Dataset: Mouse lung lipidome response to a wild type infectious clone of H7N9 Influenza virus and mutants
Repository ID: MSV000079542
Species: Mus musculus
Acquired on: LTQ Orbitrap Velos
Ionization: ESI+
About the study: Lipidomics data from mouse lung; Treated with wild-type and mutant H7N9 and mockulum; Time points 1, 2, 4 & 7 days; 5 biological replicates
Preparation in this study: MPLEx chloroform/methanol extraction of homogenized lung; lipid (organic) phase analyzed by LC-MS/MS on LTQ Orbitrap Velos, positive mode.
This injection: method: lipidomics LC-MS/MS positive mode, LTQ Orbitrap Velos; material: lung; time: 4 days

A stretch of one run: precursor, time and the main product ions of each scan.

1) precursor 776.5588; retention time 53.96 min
184.052 (24); 361.344 (10); 364.281 (13); 387.345 (40); 388.314 (16); 390.328 (100); 391.333 (6); 392.333 (3); 413.347 (8); 416.358 (55); 635.637 (16); 716.600 (9); 717.620 (6); 758.668 (39)

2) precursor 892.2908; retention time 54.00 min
267.040 (14); 281.055 (19); 341.067 (9); 355.099 (100); 371.083 (23); 429.159 (20); 445.160 (26); 503.145 (26); 519.213 (10); 577.231 (8); 593.284 (3); 815.199 (46); 829.291 (22); 874.752 (4)

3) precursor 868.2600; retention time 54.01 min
355.087 (31); 356.080 (24); 357.052 (49); 358.070 (18); 373.141 (9); 431.154 (8); 447.139 (11); 505.147 (12); 507.103 (9); 579.178 (8); 581.161 (9); 818.403 (24); 819.219 (100); 833.287 (33)

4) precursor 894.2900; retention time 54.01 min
281.084 (18); 355.067 (100); 356.028 (45); 357.096 (63); 373.187 (17); 429.155 (16); 431.150 (16); 445.118 (16); 447.261 (22); 505.176 (27); 579.240 (18); 816.605 (20); 817.258 (73); 831.340 (40)

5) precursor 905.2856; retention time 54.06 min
603.931 (53); 605.618 (49); 638.265 (45); 698.333 (39); 732.837 (42); 748.656 (37); 756.641 (39); 774.725 (46); 816.772 (36); 845.626 (80); 860.614 (67); 868.785 (38); 886.801 (91); 887.707 (100)

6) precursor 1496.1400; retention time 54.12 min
734.630 (55); 735.655 (95); 736.652 (52); 748.684 (8); 749.674 (14); 750.745 (8); 760.635 (60); 761.678 (100); 762.709 (59); 774.759 (9); 775.772 (17); 776.743 (10); 944.770 (6); 1437.272 (13)

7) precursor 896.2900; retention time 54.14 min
268.939 (17); 281.020 (17); 283.185 (23); 355.307 (41); 356.140 (45); 357.107 (100); 358.170 (30); 371.194 (18); 372.117 (19); 446.180 (25); 447.047 (20); 819.264 (91); 833.129 (79); 837.413 (17)

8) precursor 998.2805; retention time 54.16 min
281.029 (19); 341.048 (13); 342.252 (12); 355.062 (12); 356.133 (17); 371.213 (7); 429.145 (28); 430.122 (31); 446.222 (7); 503.160 (20); 504.164 (47); 963.082 (16); 964.224 (100); 981.312 (9)

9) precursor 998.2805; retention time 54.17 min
266.927 (11); 281.090 (37); 341.044 (28); 355.117 (26); 371.142 (17); 415.169 (8); 429.113 (82); 445.146 (28); 503.229 (58); 519.201 (8); 651.124 (10); 962.722 (34); 963.417 (100); 980.066 (9)

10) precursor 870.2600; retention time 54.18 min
355.131 (9); 356.189 (15); 357.124 (40); 358.115 (26); 359.125 (22); 360.159 (9); 375.167 (8); 433.190 (9); 447.251 (6); 505.180 (7); 507.207 (21); 820.651 (17); 821.300 (100); 835.312 (21)

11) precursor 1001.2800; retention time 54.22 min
341.084 (15); 356.194 (8); 358.118 (9); 372.223 (10); 429.342 (17); 430.310 (7); 431.107 (7); 432.330 (7); 446.223 (9); 504.391 (10); 506.431 (7); 583.459 (7); 964.966 (7); 966.112 (100)

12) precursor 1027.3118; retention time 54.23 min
281.033 (97); 341.151 (32); 355.115 (82); 356.046 (56); 357.091 (32); 373.176 (41); 429.168 (82); 430.122 (34); 431.132 (53); 445.229 (33); 503.184 (54); 504.183 (84); 505.167 (100); 965.180 (91)

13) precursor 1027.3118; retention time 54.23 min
281.092 (54); 341.057 (18); 342.036 (31); 355.090 (59); 356.109 (24); 371.123 (35); 372.389 (20); 429.092 (100); 430.210 (65); 446.126 (28); 503.140 (57); 504.242 (43); 520.164 (19); 964.380 (51)

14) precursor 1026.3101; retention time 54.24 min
250.983 (9); 265.071 (6); 266.975 (12); 281.065 (59); 325.082 (11); 340.994 (37); 355.110 (60); 371.157 (42); 429.081 (100); 445.205 (35); 502.559 (9); 503.268 (98); 519.189 (9); 963.162 (45)

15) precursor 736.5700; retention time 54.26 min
124.999 (3); 184.072 (100); 185.076 (25); 186.077 (11)

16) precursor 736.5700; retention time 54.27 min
183.997 (100); 185.004 (28); 186.016 (11)

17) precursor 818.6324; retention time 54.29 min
184.058 (11); 633.699 (9); 677.631 (52); 760.669 (100); 800.639 (4)

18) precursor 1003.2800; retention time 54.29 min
283.044 (21); 341.919 (11); 356.170 (17); 373.231 (13); 429.158 (27); 430.263 (12); 431.193 (49); 432.143 (14); 434.032 (16); 504.213 (14); 506.164 (17); 654.243 (14); 967.710 (24); 968.461 (100)

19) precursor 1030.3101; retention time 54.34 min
280.931 (29); 282.307 (22); 283.056 (25); 343.147 (27); 355.166 (24); 356.150 (47); 357.097 (54); 430.109 (43); 431.192 (100); 504.153 (42); 505.158 (36); 506.248 (40); 966.689 (37); 967.376 (69)

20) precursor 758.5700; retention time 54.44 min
184.045 (100); 574.582 (6); 575.585 (4); 697.586 (5); 698.563 (49); 699.535 (26); 740.693 (3)

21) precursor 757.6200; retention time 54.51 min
184.044 (37); 574.557 (12); 697.577 (15); 698.548 (100); 739.668 (7)

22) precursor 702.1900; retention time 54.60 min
237.078 (100); 238.078 (29); 239.074 (36); 311.096 (3)

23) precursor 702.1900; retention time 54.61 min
207.064 (8); 237.037 (100); 238.022 (30); 239.008 (47); 311.140 (15); 312.080 (7); 313.042 (10); 355.119 (4); 356.101 (3); 357.062 (4); 385.194 (4); 387.209 (6); 431.147 (5); 561.523 (3)

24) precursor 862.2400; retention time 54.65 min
183.935 (100); 281.125 (4); 341.044 (7); 355.074 (13); 371.031 (15); 429.118 (14); 445.180 (16); 519.172 (5); 655.544 (5); 677.645 (9); 775.670 (5); 802.651 (11); 843.820 (5); 844.582 (6)

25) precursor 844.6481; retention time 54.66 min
184.003 (23); 504.492 (3); 588.410 (3); 658.658 (4); 659.725 (72); 702.203 (4); 703.637 (100); 784.658 (14); 785.554 (13); 786.706 (24); 800.926 (4); 801.608 (7); 808.688 (5); 826.635 (41)

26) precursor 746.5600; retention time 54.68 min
184.021 (25); 577.568 (11); 603.642 (8); 604.613 (14); 605.611 (100); 703.525 (8)

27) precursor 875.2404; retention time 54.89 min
184.007 (22); 221.051 (12); 478.420 (33); 504.399 (25); 560.271 (33); 637.427 (12); 691.538 (14); 816.570 (100); 817.615 (61); 840.500 (12); 841.717 (12); 857.688 (34); 858.644 (66); 859.418 (13)

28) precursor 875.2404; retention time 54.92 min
184.026 (37); 292.185 (13); 506.506 (11); 689.684 (13); 690.752 (17); 691.587 (19); 786.574 (25); 787.617 (17); 814.698 (15); 815.657 (100); 816.580 (61); 841.703 (13); 856.755 (89); 857.778 (62)

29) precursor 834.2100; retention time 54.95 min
184.062 (15); 266.996 (5); 341.041 (10); 355.113 (16); 371.128 (26); 429.095 (19); 445.137 (26); 446.999 (3); 649.627 (7); 650.599 (15); 651.623 (5); 773.770 (12); 774.617 (100); 775.601 (29)

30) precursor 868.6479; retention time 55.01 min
217.220 (4); 579.411 (4); 683.765 (78); 684.968 (5); 685.817 (4); 746.882 (3); 774.423 (5); 781.617 (5); 787.906 (3); 808.730 (14); 809.778 (16); 810.769 (100); 833.411 (3); 850.773 (19)

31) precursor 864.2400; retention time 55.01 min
184.064 (100); 185.092 (15); 262.129 (13); 341.208 (13); 355.138 (33); 429.198 (19); 431.198 (11); 445.237 (16); 577.298 (11); 679.688 (23); 782.665 (51); 805.505 (10); 815.259 (25); 845.784 (9)

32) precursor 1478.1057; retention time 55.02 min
718.701 (67); 732.678 (16); 734.692 (47); 735.810 (15); 744.715 (100); 748.688 (35); 758.792 (18); 760.711 (54); 762.874 (14); 774.573 (20); 916.721 (14); 917.889 (34); 1418.752 (15); 1460.429 (11)

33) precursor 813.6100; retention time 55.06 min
124.999 (4); 184.072 (100); 185.076 (24); 186.077 (12)

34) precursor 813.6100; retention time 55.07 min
184.013 (100); 185.007 (28); 185.996 (12); 628.667 (6)

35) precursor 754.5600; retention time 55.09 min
267.280 (3); 364.211 (82); 365.240 (100); 366.227 (54); 389.266 (23); 390.291 (50); 391.289 (41); 571.493 (12); 613.570 (26); 694.869 (4); 695.534 (76); 735.977 (3); 736.607 (51)

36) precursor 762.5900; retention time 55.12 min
184.017 (100); 185.029 (22); 185.979 (13); 378.285 (5)

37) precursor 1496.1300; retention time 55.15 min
734.672 (62); 735.658 (91); 736.724 (52); 748.717 (18); 749.748 (13); 750.766 (8); 760.688 (58); 761.706 (100); 762.747 (58); 774.688 (7); 775.754 (18); 776.721 (11); 944.826 (7); 1437.308 (11)

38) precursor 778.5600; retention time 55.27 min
184.007 (4); 385.285 (19); 386.270 (39); 387.276 (28); 389.304 (22); 390.257 (57); 391.221 (5); 392.296 (72); 393.284 (100); 394.273 (57); 637.611 (12); 734.645 (3); 759.567 (9); 760.616 (52)

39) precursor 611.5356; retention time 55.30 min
255.236 (12); 261.276 (6); 277.230 (7); 279.246 (100); 283.217 (75); 284.207 (28); 311.247 (14); 313.309 (8); 355.082 (45); 356.043 (56); 357.105 (17); 537.543 (5); 593.545 (40); 594.332 (8)

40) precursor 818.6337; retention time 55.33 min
184.030 (60); 550.458 (3); 633.640 (54); 676.612 (6); 677.623 (45); 695.613 (4); 758.590 (13); 759.591 (29); 760.661 (100); 774.652 (4); 775.597 (12); 800.650 (35); 801.605 (5)

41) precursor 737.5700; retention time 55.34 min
124.999 (4); 184.072 (100); 185.076 (35); 186.077 (29); 187.080 (3)

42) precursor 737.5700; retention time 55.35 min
184.018 (100); 185.010 (42); 185.970 (36); 187.024 (5)

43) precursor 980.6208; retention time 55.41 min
281.070 (40); 353.077 (30); 355.164 (41); 429.170 (100); 596.451 (27); 670.693 (35); 698.075 (43); 713.192 (94); 774.847 (34); 786.762 (28); 808.798 (32); 891.530 (29); 899.743 (44); 962.816 (70)

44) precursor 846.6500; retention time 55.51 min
183.984 (47); 564.279 (6); 568.420 (6); 661.630 (39); 663.653 (4); 705.619 (100); 706.885 (3); 786.949 (6); 787.586 (39); 788.666 (6); 828.640 (15)

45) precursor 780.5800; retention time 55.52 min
184.053 (8); 389.358 (17); 390.343 (83); 391.327 (100); 392.328 (41); 393.357 (6); 394.349 (6); 395.323 (4); 597.554 (6); 639.639 (7); 720.658 (4); 721.568 (36); 761.804 (9); 762.684 (35)

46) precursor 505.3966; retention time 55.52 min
95.074 (32); 102.948 (31); 114.003 (30); 147.112 (30); 151.148 (33); 163.015 (57); 202.006 (34); 227.185 (32); 441.658 (34); 447.286 (100); 464.118 (31)

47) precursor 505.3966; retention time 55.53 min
266.328 (13); 267.232 (12); 283.157 (10); 364.324 (8); 391.266 (8); 445.426 (13); 446.381 (9); 447.322 (33); 459.488 (9); 460.265 (40); 463.507 (12); 487.335 (100); 488.355 (24); 489.191 (8)

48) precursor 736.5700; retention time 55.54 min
184.072 (100); 185.076 (25); 186.077 (11)

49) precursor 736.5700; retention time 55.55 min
184.051 (100); 185.021 (25); 186.009 (10)

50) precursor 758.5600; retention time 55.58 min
184.014 (100); 294.236 (24); 574.515 (6); 575.542 (3); 603.635 (4); 617.576 (9); 659.550 (4); 697.561 (7); 698.516 (61); 699.502 (31)

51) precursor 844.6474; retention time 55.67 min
184.037 (7); 605.587 (6); 659.640 (81); 660.444 (5); 703.708 (21); 785.563 (7); 786.659 (100); 801.489 (5); 826.778 (11)

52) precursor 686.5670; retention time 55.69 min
95.085 (4); 149.044 (6); 184.072 (8); 221.084 (5); 225.041 (4); 266.283 (100); 267.286 (87); 268.291 (10); 292.298 (14); 293.303 (18); 343.013 (5); 355.067 (4); 359.028 (8); 361.025 (10)

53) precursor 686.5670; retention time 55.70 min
266.278 (86); 267.334 (78); 293.348 (22); 313.318 (51); 355.186 (22); 429.145 (61); 430.154 (49); 431.113 (100); 523.663 (22); 545.652 (36); 623.668 (29); 641.580 (27); 668.686 (55); 669.658 (34)

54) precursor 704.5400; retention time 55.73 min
184.072 (100); 185.076 (9); 266.282 (4); 267.286 (4); 313.272 (11); 314.275 (17); 315.278 (9); 339.288 (52); 340.291 (87); 341.294 (60); 364.259 (8); 365.262 (13); 366.266 (8)

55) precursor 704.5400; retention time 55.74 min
184.018 (12); 314.260 (4); 339.297 (15); 340.293 (26); 341.276 (19); 364.254 (69); 365.245 (100); 366.219 (58); 390.298 (12); 391.252 (22); 392.261 (14); 686.565 (43)

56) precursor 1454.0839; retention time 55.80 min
706.700 (7); 718.634 (50); 719.696 (84); 720.664 (74); 732.671 (8); 733.730 (10); 734.716 (85); 735.739 (100); 736.733 (25); 748.734 (25); 749.734 (11); 750.838 (9); 903.001 (7); 1395.392 (12)

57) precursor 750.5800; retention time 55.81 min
183.987 (84); 184.995 (26); 185.968 (10); 361.245 (17); 364.232 (100); 365.318 (7); 387.261 (41); 390.226 (78); 390.864 (6); 392.237 (6); 609.552 (11); 626.574 (20); 707.579 (7); 732.553 (28)

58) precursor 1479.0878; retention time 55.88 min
718.751 (76); 719.685 (100); 720.704 (72); 732.647 (67); 734.034 (20); 734.659 (21); 746.646 (38); 748.726 (33); 756.644 (20); 760.626 (95); 761.665 (100); 762.735 (69); 775.694 (25); 917.872 (23)

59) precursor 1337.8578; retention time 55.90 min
416.332 (13); 631.924 (16); 648.699 (16); 813.425 (14); 955.661 (29); 971.903 (65); 993.878 (14); 1000.451 (28); 1047.961 (13); 1117.623 (31); 1135.140 (24); 1196.709 (13); 1281.896 (14); 1320.220 (100)

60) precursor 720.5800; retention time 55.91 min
184.009 (100); 185.010 (24); 186.027 (10); 479.367 (6); 480.378 (4)

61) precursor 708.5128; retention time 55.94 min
184.072 (9); 439.202 (5); 495.264 (64); 496.267 (53); 551.326 (90); 552.330 (100); 607.388 (55); 608.392 (76); 663.450 (11); 664.453 (21)

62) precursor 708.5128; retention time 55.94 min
607.604 (13); 663.587 (100); 664.456 (14)

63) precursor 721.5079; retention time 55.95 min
125.000 (3); 184.072 (100); 185.076 (28); 186.077 (22); 280.298 (4)

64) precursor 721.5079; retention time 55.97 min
183.982 (100); 184.955 (42); 185.976 (31); 187.003 (6); 364.318 (7); 553.615 (7); 581.626 (12); 598.531 (7); 659.784 (11); 663.497 (63); 677.550 (12); 679.659 (16); 704.608 (22); 705.511 (15)

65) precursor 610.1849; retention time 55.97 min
149.044 (26); 221.084 (38); 222.084 (10); 239.094 (18); 281.051 (19); 285.009 (36); 286.009 (14); 299.061 (24); 300.062 (10); 355.069 (100); 356.069 (62); 357.067 (12); 400.984 (13); 415.036 (10)

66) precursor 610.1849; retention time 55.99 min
267.291 (9); 281.320 (15); 355.237 (100); 355.959 (40); 371.132 (13); 415.092 (5); 489.068 (3); 577.151 (12)

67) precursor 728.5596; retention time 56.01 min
339.304 (24); 390.278 (100); 390.987 (5); 587.548 (5); 710.586 (14)

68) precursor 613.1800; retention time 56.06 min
149.044 (30); 221.083 (30); 222.083 (26); 223.079 (18); 285.008 (26); 286.008 (24); 287.005 (27); 299.059 (16); 300.061 (17); 301.057 (19); 355.068 (36); 356.068 (78); 357.065 (91); 358.066 (100)

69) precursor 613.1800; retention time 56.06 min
221.085 (4); 222.035 (4); 281.074 (4); 282.039 (5); 283.031 (4); 355.130 (40); 356.100 (88); 357.065 (90); 358.072 (100); 372.144 (4); 373.105 (6); 374.172 (7); 580.091 (17); 596.227 (7)

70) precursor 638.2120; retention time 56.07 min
283.243 (25); 305.288 (50); 309.334 (39); 311.188 (47); 355.091 (85); 371.142 (24); 429.150 (53); 519.031 (95); 581.379 (67); 582.348 (23); 593.517 (44); 619.502 (23); 620.578 (100); 621.378 (58)

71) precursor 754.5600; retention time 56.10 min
361.281 (10); 362.271 (18); 363.324 (12); 364.255 (10); 365.259 (11); 366.272 (6); 390.312 (6); 391.310 (5); 392.298 (44); 393.296 (67); 394.277 (40); 613.592 (100); 695.430 (6); 736.612 (27)

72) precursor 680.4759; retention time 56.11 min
184.168 (6); 279.266 (7); 441.296 (11); 535.611 (21); 539.563 (19); 557.559 (21); 561.574 (19); 583.621 (8); 617.586 (7); 624.365 (12); 634.702 (6); 635.619 (10); 662.499 (42); 663.485 (100)

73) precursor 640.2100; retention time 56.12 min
251.268 (26); 289.354 (61); 290.290 (30); 307.329 (100); 311.319 (43); 355.250 (77); 357.146 (39); 389.373 (25); 576.619 (70); 581.185 (27); 605.454 (27); 621.646 (71); 622.711 (83); 623.327 (42)

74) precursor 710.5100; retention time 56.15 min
266.282 (8); 292.298 (98); 495.266 (9); 496.266 (47); 497.270 (47); 551.323 (9); 552.329 (60); 553.332 (100); 607.379 (3); 608.392 (31); 609.394 (86); 665.457 (21)

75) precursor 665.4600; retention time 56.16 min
552.379 (5); 553.355 (13); 608.507 (24); 609.411 (100); 610.137 (4)

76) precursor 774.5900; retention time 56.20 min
184.031 (44); 390.279 (4); 414.298 (7); 633.619 (17); 651.614 (8); 731.587 (100)

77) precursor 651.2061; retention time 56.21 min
184.077 (34); 195.211 (20); 211.199 (24); 251.197 (16); 267.133 (16); 341.397 (92); 342.235 (20); 367.416 (17); 377.452 (18); 395.362 (22); 594.524 (18); 606.627 (20); 632.693 (44); 633.726 (100)

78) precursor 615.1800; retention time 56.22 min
149.044 (25); 151.041 (20); 221.083 (20); 223.079 (30); 286.008 (19); 287.005 (47); 288.006 (38); 301.057 (20); 302.058 (19); 356.068 (28); 357.066 (60); 358.066 (100); 359.063 (54); 360.064 (43)

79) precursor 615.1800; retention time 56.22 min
223.028 (6); 283.031 (5); 284.040 (5); 355.045 (7); 356.083 (25); 357.059 (67); 358.042 (100); 359.018 (72); 360.040 (48); 373.166 (5); 374.196 (6); 375.089 (5); 582.154 (15); 598.043 (11)

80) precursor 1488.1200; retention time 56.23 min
702.685 (7); 718.735 (50); 731.545 (6); 732.988 (15); 756.825 (8); 768.892 (14); 769.896 (18); 770.761 (100); 833.808 (9); 901.732 (19); 1069.213 (15); 1247.817 (14); 1428.661 (10); 1442.000 (9)

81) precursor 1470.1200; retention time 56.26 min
721.077 (3); 734.611 (62); 735.644 (100); 736.644 (66); 748.763 (6); 749.706 (15); 750.690 (12); 752.672 (3); 918.722 (4); 919.759 (7); 1411.205 (12)

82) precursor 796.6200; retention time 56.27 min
184.046 (53); 653.646 (4); 654.718 (10); 655.652 (100); 656.426 (4); 737.640 (15); 796.612 (12)

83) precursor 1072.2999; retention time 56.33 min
267.024 (6); 281.099 (21); 340.976 (6); 355.050 (31); 356.110 (18); 371.121 (10); 372.150 (7); 429.081 (22); 430.079 (12); 503.142 (13); 504.188 (11); 1036.993 (7); 1038.148 (100); 1038.851 (7)

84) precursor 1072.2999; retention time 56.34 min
267.012 (8); 281.004 (14); 324.996 (4); 341.050 (12); 355.059 (46); 371.150 (13); 429.084 (32); 445.117 (15); 503.096 (36); 519.161 (3); 577.269 (7); 1021.259 (3); 1035.907 (10); 1037.264 (100)

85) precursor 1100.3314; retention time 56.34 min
281.012 (40); 282.028 (14); 341.049 (19); 342.030 (16); 355.039 (100); 356.085 (43); 371.141 (33); 429.069 (96); 430.122 (29); 445.223 (27); 503.166 (30); 504.146 (48); 578.233 (16); 1038.047 (42)

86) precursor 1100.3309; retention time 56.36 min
250.884 (6); 267.012 (14); 281.054 (34); 325.046 (7); 341.038 (28); 355.018 (100); 369.189 (4); 371.118 (39); 429.140 (86); 445.101 (23); 503.201 (43); 519.142 (5); 577.116 (12); 1037.160 (43)

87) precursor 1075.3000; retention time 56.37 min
280.996 (9); 342.110 (7); 355.154 (11); 356.138 (21); 357.094 (8); 429.034 (12); 430.064 (7); 431.152 (13); 446.199 (9); 503.225 (10); 504.104 (18); 505.151 (11); 1039.664 (38); 1040.390 (100)

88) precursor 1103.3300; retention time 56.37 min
281.095 (32); 355.154 (81); 356.111 (100); 357.143 (30); 371.176 (20); 429.113 (37); 430.167 (44); 431.205 (46); 432.140 (25); 446.210 (20); 504.299 (27); 505.214 (31); 506.228 (39); 1040.152 (56)

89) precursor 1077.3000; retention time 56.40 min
281.126 (6); 355.121 (12); 356.115 (10); 357.157 (13); 358.163 (5); 429.153 (5); 430.216 (6); 431.298 (8); 432.130 (8); 505.170 (15); 506.190 (8); 1026.387 (5); 1040.691 (6); 1042.177 (100)

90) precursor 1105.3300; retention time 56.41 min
281.988 (21); 283.037 (46); 341.038 (23); 355.132 (98); 356.049 (27); 357.181 (100); 358.171 (61); 430.140 (36); 431.149 (43); 432.172 (41); 504.985 (25); 506.204 (38); 580.089 (24); 1042.042 (74)

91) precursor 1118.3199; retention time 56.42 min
405.663 (43); 612.895 (43); 613.676 (38); 615.799 (49); 628.982 (31); 631.727 (100); 632.853 (90); 633.960 (38); 671.943 (48); 706.670 (62); 955.894 (72); 1089.352 (75); 1101.057 (43); 1103.383 (41)
